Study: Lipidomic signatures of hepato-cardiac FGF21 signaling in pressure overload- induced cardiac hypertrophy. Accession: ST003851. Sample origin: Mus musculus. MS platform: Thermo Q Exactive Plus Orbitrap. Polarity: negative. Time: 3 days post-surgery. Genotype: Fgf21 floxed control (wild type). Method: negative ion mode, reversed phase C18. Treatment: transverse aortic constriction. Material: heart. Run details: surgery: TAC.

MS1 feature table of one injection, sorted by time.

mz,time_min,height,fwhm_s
1482.0908,8.83,2.0e5,8
892.5385,8.83,1.6e5,9
862.5621,8.83,1.2e5,11
202.9929,8.83,9.9e4,38
465.0181,8.83,9.9e4,66
180.9883,8.83,9.7e4,47
339.2003,8.83,7.3e4,8
755.5342,8.83,6.7e4,6
399.0268,8.83,6.4e4,32
188.9971,8.85,1.3e5,47
481.0127,8.85,7.0e4,10
281.0056,8.85,7.0e4,45
182.9864,8.85,6.6e4,8
597.0554,8.85,6.3e4,37
816.5179,8.85,6.2e4,4
718.5406,8.86,3.0e5,10
815.6014,8.86,2.2e5,10
367.0205,8.86,6.4e4,13
846.5485,8.87,9.3e4,13
307.0023,8.87,9.1e4,34
332.9986,8.87,8.3e4,81
495.0286,8.87,6.7e4,23
687.0470,8.87,6.6e4,10
896.4605,8.88,1.5e5,11
1484.0967,8.88,9.5e4,8
397.0310,8.88,9.5e4,17
860.4542,8.88,7.3e4,7
200.9392,8.88,6.5e4,8
577.0124,8.88,6.2e4,6
218.9880,8.89,1.3e5,43
593.0437,8.89,8.2e4,31
421.0124,8.89,6.9e4,41
826.5612,8.89,6.8e4,21
429.0371,8.89,6.8e4,39
234.9832,8.89,6.6e4,34
336.9934,8.89,6.6e4,19
543.0278,8.89,6.3e4,13
358.9957,8.89,6.3e4,26
927.4909,8.90,1.9e5,11
850.5976,8.90,1.9e5,11
